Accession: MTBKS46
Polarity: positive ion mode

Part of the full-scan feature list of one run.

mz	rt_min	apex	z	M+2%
202.078	21.87	1.1e6	-	-
368.301	21.92	8.2e5	-	-
220.039	21.97	5.8e6	-	-
145.556	22.08	1.5e6	-	-
170.033	22.13	9.6e5	-	-
220.039	22.23	6.5e6	1	-
145.555	22.23	1.1e6	-	-
220.039	22.34	7.4e6	1	-
201.008	22.34	3.9e6	-	-
218.024	22.34	2.9e6	-	-
447.347	22.34	1.3e6	-	-
184.986	22.34	1.0e6	-	-
202.077	22.55	9.5e5	-	-
145.556	22.65	1.4e6	-	-
182.985	22.65	8.8e5	-	-
218.023	22.76	2.0e6	1	-
201.008	22.97	3.1e6	-	-
419.316	22.97	1.5e6	-	-
145.555	22.97	1.3e6	-	-
141.959	22.97	1.1e6	-	-
145.554	23.07	1.1e6	-	-
145.554	23.12	1.4e6	-	-
220.039	23.18	6.1e6	-	-
419.316	23.18	1.4e6	-	-
447.347	23.33	1.3e6	-	-
201.008	23.39	2.3e6	-	-
145.554	23.49	1.5e6	-	-
202.078	23.54	1.3e6	1	-
220.039	23.65	5.6e6	-	-
419.316	23.65	1.7e6	-	-
145.553	23.65	1.3e6	-	-
184.985	23.80	8.8e5	-	-
145.553	23.86	1.2e6	-	-
184.986	23.91	1.0e6	-	-
201.008	23.96	3.2e6	1	-
220.039	24.12	5.6e6	1	-
218.024	24.12	2.2e6	-	-
219.019	24.12	1.1e6	-	-
201.008	24.12	8.7e5	-	-
219.174	24.17	2.3e6	-	-
201.008	24.28	2.7e6	-	-
145.553	24.33	1.1e6	-	-
419.316	24.38	1.4e6	-	-
145.552	24.43	1.6e6	-	-
145.552	24.54	1.4e6	-	-
447.347	24.59	1.2e6	-	-
220.039	24.64	4.7e6	-	-
218.024	24.64	2.0e6	-	-
184.986	24.64	1.2e6	-	-
145.552	24.69	1.2e6	-	-
145.551	24.75	1.5e6	-	-
219.019	24.85	8.4e5	-	-
220.039	24.90	4.8e6	1	-
201.008	25.01	2.5e6	-	-
145.551	25.01	1.3e6	-	-
202.078	25.01	1.3e6	-	-
184.985	25.01	9.2e5	-	-
145.550	25.11	9.7e5	-	-
145.550	25.17	1.3e6	-	-
447.347	25.27	1.3e6	-	-
219.019	25.32	8.2e5	-	-
220.039	25.43	3.6e6	1	-
202.078	25.53	1.2e6	-	-
279.159	25.64	1.8e6	-	-
205.086	25.79	7.2e6	-	-
279.159	25.79	4.9e6	1	-
301.141	25.79	2.9e6	1	-
205.085	25.79	1.9e6	-	-
145.551	25.79	1.4e6	-	-
438.133	25.79	1.1e6	-	-
205.084	25.79	9.2e5	-	-
205.086	25.85	4.7e6	-	-
145.550	25.85	1.3e6	-	-
274.052	25.85	1.0e6	-	-
276.053	25.85	1.0e6	-	-
318.042	25.85	9.6e5	-	-
220.039	26.00	4.6e6	-	-
201.008	26.06	2.5e6	1	-
419.316	26.06	2.2e6	1	-
218.024	26.06	1.7e6	-	-
145.549	26.06	1.5e6	-	-
184.986	26.06	1.1e6	-	-
219.019	26.06	8.8e5	-	-
201.008	26.21	2.0e6	-	-
419.316	26.58	2.1e6	-	-
184.986	26.74	1.1e6	-	-
145.550	26.89	1.5e6	-	-
184.986	26.95	1.2e6	-	-
447.347	27.15	1.5e6	-	-
145.550	27.15	1.2e6	-	-
145.550	27.31	1.5e6	-	-
309.204	27.36	1.7e6	-	-
145.550	27.57	1.5e6	-	-
202.078	27.63	8.9e5	-	-
101.149	27.68	1.2e6	-	-
184.986	27.78	1.4e6	-	-
377.326	27.78	8.3e5	-	-
145.549	27.89	1.2e6	-	-
419.316	27.94	2.7e6	-	-
220.039	27.94	2.5e6	-	-
145.549	27.99	1.4e6	-	-
218.024	27.99	9.6e5	-	-
438.379	27.99	9.0e5	1	-
201.008	28.04	1.3e6	-	-
381.755	28.04	1.2e6	2	-
421.352	28.04	9.5e5	-	-
201.008	28.10	1.4e6	-	-
145.549	28.15	1.4e6	-	-
202.078	28.15	1.1e6	1	-
399.308	28.15	9.6e5	1	-
101.149	28.15	9.0e5	-	-
377.326	28.20	2.4e6	1	-
447.347	28.20	2.0e6	-	-
145.549	28.20	1.3e6	-	-
333.300	28.20	8.6e5	-	-
419.316	28.25	2.6e6	-	-
220.039	28.25	2.2e6	-	-
145.549	28.52	1.5e6	-	-
237.164	28.62	1.9e6	1	-
202.078	28.62	9.4e5	-	-
381.755	28.67	1.8e6	-	-
145.549	28.72	1.4e6	-	-
333.300	28.72	8.8e5	-	-
207.159	28.78	8.5e5	-	-
184.986	28.83	1.6e6	-	-
382.753	28.88	9.2e5	2	-
419.316	28.93	2.5e6	-	-
202.078	28.99	9.0e5	-	-
382.256	29.09	9.1e5	-	-
145.550	29.14	1.3e6	-	-
527.379	29.14	1.0e6	2	-
202.078	29.30	8.7e5	-	-
202.078	29.35	9.3e5	-	-
361.237	29.41	1.7e6	-	-
145.549	29.41	9.4e5	-	-
256.263	29.46	1.6e7	1	-
184.986	29.46	1.9e6	-	-
207.159	29.46	9.7e5	-	-
201.976	29.46	8.4e5	-	-
229.141	29.46	8.2e5	-	-
145.549	29.51	1.5e6	-	-
382.257	29.61	1.1e6	-	-
145.549	29.61	9.1e5	-	-
145.550	29.77	9.4e5	-	-
270.279	29.82	3.2e6	-	-
